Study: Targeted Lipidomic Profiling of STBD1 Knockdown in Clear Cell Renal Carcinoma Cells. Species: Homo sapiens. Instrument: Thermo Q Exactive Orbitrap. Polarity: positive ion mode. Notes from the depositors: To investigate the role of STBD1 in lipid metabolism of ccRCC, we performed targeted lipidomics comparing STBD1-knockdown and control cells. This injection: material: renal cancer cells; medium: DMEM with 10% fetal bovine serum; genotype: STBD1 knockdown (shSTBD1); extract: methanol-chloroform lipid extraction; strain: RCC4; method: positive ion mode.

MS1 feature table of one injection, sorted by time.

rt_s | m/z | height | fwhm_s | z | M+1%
80 | 372.347 | 6.4e4 | 21 | - | -
80 | 672.484 | 4.7e4 | 5 | - | -
80 | 279.159 | 4.2e4 | 8 | - | -
81 | 526.293 | 2.5e5 | 8 | 1 | 39
81 | 494.324 | 1.6e5 | 13 | 1 | 29
81 | 328.321 | 1.4e5 | 11 | 1 | 34
81 | 372.311 | 9.7e4 | 10 | - | -
81 | 444.332 | 6.6e4 | 8 | - | -
81 | 237.232 | 5.9e4 | 5 | - | -
81 | 710.542 | 4.9e4 | 6 | - | -
81 | 262.238 | 2.5e4 | 15 | - | -
83 | 242.284 | 5.5e5 | 8 | 1 | 15
83 | 228.268 | 3.6e5 | 10 | 1 | 15
83 | 544.340 | 1.1e5 | 11 | - | -
83 | 766.531 | 9.3e4 | 10 | 1 | 42
83 | 440.358 | 7.8e4 | 10 | - | -
83 | 392.313 | 6.1e4 | 19 | - | -
83 | 411.094 | 6.0e4 | 8 | - | -
83 | 762.558 | 5.8e4 | 11 | - | -
83 | 854.584 | 4.2e4 | 10 | - | -
83 | 569.251 | 3.9e4 | 8 | - | -
83 | 634.374 | 3.8e4 | 10 | - | -
83 | 592.327 | 3.6e4 | 8 | - | -
83 | 265.216 | 3.0e4 | 24 | - | -
84 | 502.293 | 3.0e5 | 10 | 1 | 28
84 | 564.296 | 1.3e5 | 10 | 1 | 46
84 | 547.269 | 1.2e5 | 10 | 1 | 48
84 | 554.288 | 9.4e4 | 8 | 1 | 36
84 | 722.505 | 9.0e4 | 12 | 1 | 43
84 | 344.316 | 6.4e4 | 8 | - | -
84 | 398.327 | 6.1e4 | 8 | - | -
84 | 585.225 | 5.9e4 | 10 | 1 | 45
84 | 328.357 | 3.6e4 | 12 | - | -
84 | 298.246 | 2.5e4 | 18 | - | -
86 | 316.321 | 1.7e5 | 13 | 1 | 22
86 | 520.340 | 1.5e5 | 12 | 1 | 33
86 | 678.479 | 1.1e5 | 11 | 1 | 43
86 | 674.505 | 1.0e5 | 10 | 1 | 36
86 | 339.289 | 8.3e4 | 24 | - | -
86 | 442.389 | 7.0e4 | 12 | 1 | 25
86 | 394.329 | 6.3e4 | 10 | - | -
86 | 501.499 | 4.1e4 | 10 | - | -
86 | 396.332 | 3.4e4 | 6 | - | -
86 | 361.273 | 3.2e4 | 10 | - | -
86 | 524.275 | 3.0e4 | 6 | - | -
86 | 374.326 | 2.9e4 | 8 | - | -
86 | 410.303 | 2.8e4 | 6 | - | -
86 | 464.372 | 2.4e4 | 6 | - | -
88 | 339.208 | 2.3e5 | 8 | 1 | 22
88 | 630.479 | 1.3e5 | 10 | 1 | 30
88 | 440.329 | 1.1e5 | 10 | 1 | 36
88 | 718.531 | 9.3e4 | 11 | - | -
88 | 570.356 | 5.7e4 | 11 | 1 | 28
88 | 524.299 | 5.2e4 | 10 | 1 | 19
88 | 426.313 | 4.5e4 | 8 | - | -
88 | 470.351 | 4.3e4 | 19 | - | -
88 | 782.599 | 3.5e4 | 13 | - | -
88 | 383.070 | 3.3e4 | 8 | - | -
88 | 335.279 | 2.7e4 | 11 | - | -
88 | 356.279 | 2.4e4 | 21 | - | -
89 | 398.363 | 3.1e5 | 10 | 1 | 25
89 | 390.337 | 1.7e5 | 13 | 1 | 32
89 | 586.453 | 1.5e5 | 13 | 1 | 35
89 | 634.453 | 1.3e5 | 11 | 1 | 34
89 | 530.288 | 1.2e5 | 11 | 1 | 31
89 | 528.309 | 9.9e4 | 10 | 1 | 31
89 | 420.345 | 4.9e4 | 11 | - | -
89 | 425.214 | 4.7e4 | 10 | - | -
89 | 320.256 | 4.4e4 | 14 | - | -
89 | 478.293 | 4.2e4 | 10 | 1 | 36
89 | 340.231 | 3.9e4 | 8 | - | -
89 | 302.269 | 3.3e4 | 8 | - | -
91 | 284.295 | 5.3e5 | 8 | 1 | 18
91 | 542.427 | 1.6e5 | 11 | 1 | 28
91 | 482.324 | 1.6e5 | 11 | 1 | 30
91 | 258.243 | 4.4e4 | 13 | - | -
91 | 298.274 | 3.9e4 | 19 | - | -
91 | 536.390 | 3.3e4 | 16 | - | -
91 | 511.303 | 2.5e4 | 10 | - | -
91 | 804.605 | 2.5e4 | 10 | - | -
93 | 590.427 | 1.3e5 | 11 | 1 | 46
93 | 492.364 | 4.7e4 | 30 | - | -
93 | 878.641 | 4.3e4 | 16 | 1 | 51
93 | 470.852 | 3.3e4 | 13 | - | -
93 | 345.348 | 2.4e4 | 6 | - | -
93 | 856.672 | 2.4e4 | 13 | - | -
94 | 256.263 | 4.8e5 | 11 | 1 | 18
94 | 546.400 | 1.5e5 | 11 | 1 | 35
94 | 498.400 | 1.4e5 | 11 | 1 | 29
94 | 556.304 | 4.5e4 | 10 | - | -
94 | 463.343 | 3.2e4 | 19 | 2 | 72
94 | 506.442 | 3.0e4 | 10 | - | -
94 | 493.293 | 2.9e4 | 11 | - | -
94 | 390.298 | 2.7e4 | 13 | - | -
94 | 482.382 | 2.4e4 | 6 | - | -
96 | 462.415 | 1.9e5 | 10 | 1 | 27
96 | 834.615 | 7.3e4 | 16 | - | -
96 | 316.285 | 6.6e4 | 19 | - | -
96 | 546.356 | 5.7e4 | 13 | - | -
96 | 448.338 | 4.5e4 | 27 | - | -
96 | 322.272 | 2.7e4 | 16 | - | -
97 | 282.279 | 5.4e5 | 13 | 1 | 17
97 | 502.374 | 1.5e5 | 11 | 1 | 29
97 | 790.589 | 1.3e5 | 16 | 1 | 49
97 | 454.374 | 1.2e5 | 11 | - | -
97 | 484.398 | 6.4e4 | 10 | - | -
97 | 318.315 | 6.3e4 | 11 | - | -
97 | 508.340 | 3.7e4 | 14 | - | -
97 | 346.272 | 3.6e4 | 18 | - | -
97 | 338.266 | 3.6e4 | 6 | - | -
97 | 393.321 | 3.1e4 | 8 | - | -
97 | 520.434 | 2.9e4 | 10 | - | -
99 | 440.371 | 4.9e5 | 11 | 1 | 22
99 | 702.536 | 3.2e5 | 13 | 1 | 41
99 | 746.563 | 1.8e5 | 14 | 1 | 44
99 | 732.547 | 1.4e5 | 11 | 1 | 35
99 | 458.348 | 1.3e5 | 11 | - | -
99 | 407.334 | 6.5e4 | 32 | - | -
99 | 412.319 | 6.3e4 | 6 | - | -
99 | 414.321 | 5.8e4 | 8 | - | -
99 | 515.384 | 5.0e4 | 10 | 1 | 32
99 | 692.450 | 4.7e4 | 10 | - | -
99 | 374.338 | 3.6e4 | 6 | - | -
99 | 285.206 | 3.4e4 | 16 | - | -
99 | 760.579 | 2.9e4 | 14 | - | -
99 | 310.310 | 2.9e4 | 11 | - | -
99 | 758.222 | 2.4e4 | 23 | - | -
100 | 658.510 | 4.5e5 | 13 | 1 | 35
100 | 330.316 | 1.7e5 | 10 | - | -
100 | 688.521 | 1.5e5 | 13 | 1 | 40
100 | 386.399 | 1.4e5 | 11 | 1 | 21
100 | 776.573 | 8.7e4 | 11 | - | -
100 | 410.348 | 7.6e4 | 10 | - | -
100 | 470.251 | 7.4e4 | 10 | - | -
100 | 293.644 | 7.0e4 | 6 | - | -
100 | 820.599 | 6.1e4 | 13 | 1 | 50
100 | 363.310 | 4.9e4 | 13 | - | -
100 | 540.448 | 4.2e4 | 14 | - | -
100 | 514.377 | 3.7e4 | 27 | - | -
100 | 352.246 | 3.6e4 | 8 | - | -
100 | 397.295 | 3.3e4 | 8 | - | -
100 | 349.294 | 3.1e4 | 8 | - | -
100 | 413.266 | 2.9e4 | 26 | - | -
100 | 419.276 | 2.5e4 | 8 | - | -
102 | 614.484 | 5.5e5 | 14 | 1 | 39
102 | 466.387 | 2.6e5 | 10 | 1 | 30
102 | 644.494 | 2.3e5 | 13 | - | -
102 | 284.331 | 1.3e5 | 13 | - | -
102 | 670.468 | 1.2e5 | 14 | 1 | 54
102 | 488.431 | 1.2e5 | 16 | 1 | 37
102 | 510.413 | 5.9e4 | 8 | - | -
102 | 504.308 | 5.5e4 | 14 | - | -
102 | 425.198 | 5.2e4 | 27 | - | -
102 | 329.339 | 5.2e4 | 6 | - | -
102 | 350.305 | 3.8e4 | 16 | - | -
102 | 492.866 | 3.3e4 | 21 | - | -
102 | 854.656 | 3.0e4 | 14 | - | -
102 | 370.295 | 2.8e4 | 8 | - | -
102 | 714.493 | 2.6e4 | 11 | - | -
104 | 570.458 | 6.1e5 | 14 | 1 | 37
104 | 422.360 | 4.0e5 | 11 | 1 | 35
104 | 600.468 | 2.3e5 | 13 | 1 | 34
104 | 454.277 | 1.1e5 | 11 | - | -
104 | 672.526 | 5.4e4 | 19 | - | -
104 | 524.335 | 4.0e4 | 8 | - | -
105 | 485.290 | 1.6e5 | 8 | - | -
105 | 303.309 | 7.9e4 | 13 | - | -
105 | 507.272 | 6.6e4 | 8 | - | -
105 | 300.326 | 5.2e4 | 8 | - | -
105 | 652.418 | 4.2e4 | 11 | - | -
105 | 215.128 | 3.8e4 | 35 | - | -
105 | 524.249 | 3.5e4 | 6 | - | -
105 | 427.245 | 3.1e4 | 7 | - | -
105 | 300.253 | 2.6e4 | 14 | - | -
107 | 526.431 | 6.3e5 | 14 | 1 | 33
107 | 364.853 | 8.2e4 | 16 | - | -
107 | 645.497 | 7.5e4 | 10 | - | -
107 | 239.149 | 4.9e4 | 35 | - | -
107 | 278.893 | 3.9e4 | 17 | - | -
107 | 293.295 | 3.7e4 | 6 | - | -
107 | 306.243 | 3.0e4 | 13 | - | -
107 | 341.268 | 2.5e4 | 24 | - | -
107 | 266.248 | 2.5e4 | 14 | - | -
108 | 400.342 | 7.0e5 | 11 | 1 | 33
108 | 482.405 | 5.3e5 | 14 | 1 | 27
108 | 556.442 | 2.7e5 | 11 | 1 | 37
108 | 378.334 | 2.1e5 | 8 | 1 | 17
108 | 314.341 | 7.5e4 | 10 | - | -
108 | 355.800 | 4.2e4 | 9 | - | -
108 | 684.203 | 3.6e4 | 33 | - | -
108 | 371.242 | 2.6e4 | 21 | - | -
110 | 576.333 | 5.0e5 | 11 | 1 | 49
110 | 316.309 | 4.6e5 | 13 | 2 | 43
110 | 604.363 | 4.0e5 | 13 | 1 | 47
110 | 518.322 | 3.3e5 | 8 | 1 | 18
110 | 438.379 | 3.2e5 | 14 | 1 | 29
110 | 263.127 | 1.7e5 | 9 | - | -
110 | 569.231 | 1.7e5 | 11 | 1 | 38
110 | 411.180 | 1.6e5 | 11 | 1 | 29
110 | 867.598 | 1.6e5 | 8 | - | -
110 | 307.117 | 1.2e5 | 11 | - | -
110 | 609.340 | 1.1e5 | 11 | - | -
110 | 671.339 | 1.1e5 | 13 | - | -
110 | 339.289 | 1.0e5 | 10 | - | -
110 | 628.499 | 9.7e4 | 14 | 1 | 33
110 | 631.611 | 9.5e4 | 13 | - | -
110 | 400.358 | 5.8e4 | 11 | - | -
110 | 356.908 | 5.8e4 | 17 | - | -
110 | 356.316 | 5.5e4 | 13 | - | -
110 | 611.338 | 4.8e4 | 10 | - | -
110 | 255.195 | 4.7e4 | 56 | - | -
110 | 492.307 | 4.4e4 | 13 | - | -
110 | 206.190 | 3.5e4 | 22 | - | -
110 | 251.164 | 3.1e4 | 16 | - | -
112 | 1079.774 | 4.7e5 | 8 | 1 | 60
112 | 397.201 | 4.4e5 | 11 | 1 | 23
112 | 590.349 | 3.9e5 | 11 | 1 | 41
112 | 575.312 | 3.2e5 | 11 | - | -
112 | 544.337 | 3.2e5 | 11 | 1 | 25
112 | 512.416 | 3.0e5 | 13 | 1 | 30
112 | 589.328 | 3.0e5 | 11 | 1 | 20
112 | 468.390 | 2.5e5 | 11 | 1 | 36
112 | 553.256 | 2.2e5 | 11 | 1 | 33
112 | 562.317 | 2.2e5 | 11 | 1 | 47
112 | 619.367 | 1.8e5 | 13 | 1 | 50
112 | 550.351 | 1.5e5 | 8 | - | -
112 | 454.293 | 1.4e5 | 11 | 1 | 23
112 | 511.388 | 9.9e4 | 11 | - | -
112 | 341.305 | 9.4e4 | 19 | - | -
112 | 560.312 | 8.1e4 | 11 | - | -
112 | 421.352 | 8.0e4 | 16 | - | -
112 | 508.707 | 7.6e4 | 6 | - | -
112 | 337.329 | 7.3e4 | 13 | - | -
112 | 687.356 | 6.5e4 | 14 | - | -
112 | 755.343 | 5.1e4 | 11 | - | -
112 | 352.308 | 4.7e4 | 6 | - | -
112 | 527.535 | 4.5e4 | 8 | - | -
112 | 342.337 | 4.3e4 | 8 | - | -
112 | 408.368 | 3.7e4 | 10 | - | -
113 | 480.309 | 4.7e5 | 16 | 1 | 23
113 | 550.375 | 4.5e5 | 11 | - | -
113 | 426.358 | 2.9e5 | 13 | 1 | 40
113 | 312.326 | 2.8e5 | 18 | 1 | 22
113 | 270.315 | 2.5e5 | 10 | 1 | 19
113 | 242.284 | 1.9e5 | 10 | - | -
113 | 256.300 | 1.7e5 | 10 | - | -
113 | 377.325 | 1.5e5 | 11 | - | -
113 | 480.464 | 1.2e5 | 13 | 1 | 37
113 | 394.353 | 1.1e5 | 13 | - | -
113 | 527.388 | 1.0e5 | 8 | - | -
113 | 566.349 | 9.8e4 | 9 | - | -
113 | 584.474 | 9.6e4 | 14 | 1 | 43
113 | 613.352 | 9.0e4 | 10 | - | -
113 | 326.305 | 8.5e4 | 11 | - | -
113 | 408.288 | 7.0e4 | 13 | - | -
113 | 1078.766 | 7.0e4 | 6 | - | -
113 | 533.490 | 6.1e4 | 8 | - | -
113 | 243.287 | 5.5e4 | 8 | - | -
113 | 502.290 | 5.3e4 | 14 | - | -
113 | 388.342 | 4.4e4 | 6 | - | -
113 | 610.184 | 3.8e4 | 11 | - | -
113 | 548.372 | 3.8e4 | 16 | - | -
115 | 392.313 | 2.4e5 | 13 | 1 | 21
115 | 636.424 | 1.9e5 | 11 | 1 | 40
115 | 336.326 | 1.9e5 | 11 | - | -
115 | 424.363 | 1.8e5 | 11 | 1 | 31
115 | 583.325 | 1.4e5 | 11 | - | -
115 | 676.313 | 1.4e5 | 11 | - | -
115 | 348.287 | 1.2e5 | 11 | - | -
115 | 344.316 | 1.0e5 | 10 | - | -
115 | 392.293 | 8.0e4 | 13 | - | -
115 | 601.335 | 6.8e4 | 10 | - | -
115 | 235.148 | 3.4e4 | 9 | - | -
115 | 747.566 | 3.4e4 | 10 | - | -
116 | 376.319 | 3.5e5 | 13 | - | -
116 | 486.346 | 1.8e5 | 11 | - | -
116 | 531.316 | 1.4e5 | 14 | 1 | 28
116 | 396.359 | 6.0e4 | 8 | - | -
116 | 308.295 | 5.6e4 | 10 | - | -
116 | 384.347 | 4.8e4 | 45 | - | -
116 | 692.288 | 3.0e4 | 8 | - | -
116 | 213.112 | 2.6e4 | 10 | - | -
118 | 682.366 | 7.0e5 | 11 | 1 | 36
118 | 681.343 | 5.9e5 | 11 | - | -
118 | 724.411 | 5.4e5 | 11 | 1 | 40
118 | 668.348 | 5.2e5 | 11 | 1 | 35
118 | 696.380 | 4.9e5 | 11 | 1 | 29
118 | 374.303 | 3.6e5 | 11 | 1 | 28
118 | 700.314 | 2.4e5 | 11 | 1 | 36
118 | 509.335 | 2.4e5 | 11 | 1 | 25
118 | 710.395 | 1.6e5 | 11 | 1 | 38
118 | 526.315 | 1.3e5 | 11 | 1 | 32
118 | 508.304 | 1.2e5 | 10 | - | -
118 | 363.311 | 1.2e5 | 10 | - | -
118 | 695.359 | 1.1e5 | 10 | - | -
118 | 344.352 | 1.1e5 | 11 | 1 | 22
118 | 390.277 | 8.2e4 | 11 | - | -
118 | 1296.588 | 7.9e4 | 5 | - | -
118 | 380.337 | 7.5e4 | 10 | - | -
118 | 540.447 | 7.5e4 | 14 | 1 | 31
118 | 296.331 | 6.3e4 | 11 | - | -
118 | 776.367 | 4.3e4 | 10 | - | -
118 | 599.304 | 4.2e4 | 10 | - | -
118 | 388.379 | 3.8e4 | 6 | - | -
118 | 487.434 | 3.8e4 | 19 | - | -
118 | 368.352 | 2.9e4 | 8 | - | -
118 | 285.242 | 2.8e4 | 13 | - | -
118 | 651.275 | 2.8e4 | 7 | - | -
118 | 399.308 | 2.6e4 | 16 | - | -
120 | 352.321 | 4.4e5 | 11 | 1 | 26
120 | 372.347 | 1.1e5 | 13 | - | -
120 | 370.332 | 9.0e4 | 10 | 1 | 33
120 | 418.368 | 5.9e4 | 8 | - | -
120 | 333.300 | 4.2e4 | 11 | - | -
120 | 335.294 | 4.2e4 | 10 | - | -
120 | 665.501 | 2.9e4 | 15 | - | -
120 | 330.300 | 2.8e4 | 10 | - | -
121 | 480.345 | 1.3e5 | 11 | 1 | 32
121 | 502.375 | 9.7e4 | 11 | 1 | 32
121 | 680.348 | 5.6e4 | 10 | - | -
121 | 805.095 | 2.7e4 | 6 | - | -
121 | 341.267 | 2.5e4 | 14 | - | -
123 | 348.326 | 2.0e5 | 13 | 1 | 27
123 | 697.362 | 1.3e5 | 11 | - | -
123 | 692.417 | 7.6e4 | 11 | 1 | 40
123 | 319.284 | 5.0e4 | 10 | - | -
123 | 657.341 | 4.7e4 | 11 | - | -
123 | 429.442 | 4.3e4 | 11 | - | -
123 | 675.389 | 3.9e4 | 11 | - | -
123 | 727.275 | 3.3e4 | 8 | - | -
123 | 678.332 | 2.5e4 | 10 | - | -
124 | 328.321 | 3.5e5 | 8 | 1 | 20
124 | 499.373 | 3.4e4 | 15 | - | -
124 | 310.310 | 3.4e4 | 8 | - | -
124 | 396.347 | 3.1e4 | 12 | - | -
124 | 473.468 | 2.6e4 | 10 | 1 | 38
126 | 482.361 | 5.7e5 | 12 | 1 | 27
126 | 510.356 | 7.3e4 | 10 | 1 | 29
126 | 404.316 | 5.9e4 | 12 | 1 | 40
126 | 504.343 | 3.5e4 | 12 | 1 | 32
126 | 666.434 | 3.1e4 | 18 | - | -
126 | 368.389 | 2.9e4 | 12 | - | -
126 | 286.274 | 2.4e4 | 8 | - | -
128 | 438.298 | 6.7e5 | 10 | 1 | 24
128 | 327.374 | 1.3e5 | 18 | 1 | 29
128 | 482.263 | 4.9e4 | 10 | 1 | 23
128 | 460.282 | 4.0e4 | 10 | - | -
128 | 506.362 | 3.5e4 | 10 | - | -
128 | 521.385 | 2.5e4 | 10 | - | -
129 | 892.657 | 2.8e4 | 13 | - | -
131 | 284.295 | 2.7e5 | 12 | 1 | 20
131 | 385.293 | 4.8e4 | 12 | - | -
131 | 556.399 | 3.9e4 | 10 | - | -
133 | 508.377 | 1.5e5 | 13 | 1 | 29
133 | 440.315 | 1.3e5 | 12 | 1 | 23
133 | 490.447 | 4.0e4 | 10 | 1 | 34
133 | 536.372 | 2.3e4 | 13 | - | -
134 | 464.314 | 1.6e5 | 12 | 1 | 28
134 | 455.347 | 2.8e4 | 13 | 2 | 60
136 | 351.323 | 7.4e4 | 10 | - | -
136 | 848.632 | 5.4e4 | 15 | 1 | 49
136 | 650.440 | 5.1e4 | 15 | 1 | 36
136 | 694.522 | 4.1e4 | 23 | 2 | 71
138 | 446.421 | 3.0e5 | 12 | 1 | 27
138 | 411.172 | 2.9e4 | 13 | - | -
139 | 424.376 | 3.5e5 | 10 | 1 | 29
139 | 453.229 | 2.9e5 | 41 | 1 | 14
139 | 323.342 | 2.5e5 | 10 | 1 | 24
139 | 439.214 | 1.7e5 | 43 | 1 | 16
139 | 447.248 | 1.7e5 | 10 | 1 | 22
139 | 468.403 | 1.5e5 | 12 | 1 | 29
139 | 534.452 | 1.4e5 | 11 | 1 | 36
139 | 352.108 | 1.4e5 | 44 | 1 | 11
139 | 407.256 | 1.2e5 | 10 | 1 | 23
139 | 299.258 | 1.0e5 | 13 | 1 | 19
139 | 760.579 | 9.0e4 | 11 | 1 | 44
139 | 804.605 | 8.9e4 | 12 | 1 | 39
139 | 466.330 | 4.8e4 | 10 | - | -
139 | 463.223 | 3.5e4 | 10 | - | -
139 | 526.388 | 2.5e4 | 8 | - | -
141 | 716.553 | 1.2e5 | 13 | 1 | 37
141 | 425.198 | 4.6e4 | 41 | - | -
141 | 501.499 | 3.5e4 | 13 | 1 | 33
141 | 745.556 | 2.5e4 | 13 | 2 | 75
141 | 357.369 | 2.5e4 | 5 | - | -
143 | 312.363 | 1.6e5 | 11 | 1 | 21
143 | 370.405 | 1.3e5 | 11 | 1 | 29
143 | 676.456 | 3.4e4 | 15 | 1 | 43
143 | 698.501 | 2.7e4 | 16 | 1 | 36
143 | 537.334 | 2.6e4 | 10 | - | -
143 | 620.126 | 2.5e4 | 13 | - | -
144 | 341.353 | 1.8e5 | 11 | 1 | 22
144 | 672.527 | 1.1e5 | 13 | 1 | 40
144 | 380.350 | 1.1e5 | 11 | 1 | 25
144 | 300.290 | 7.8e4 | 11 | 1 | 21
144 | 358.350 | 3.9e4 | 10 | - | -
144 | 306.204 | 2.9e4 | 13 | - | -
144 | 307.311 | 2.7e4 | 10 | - | -
146 | 723.543 | 7.2e4 | 21 | 2 | 81
146 | 753.567 | 3.9e4 | 23 | - | -
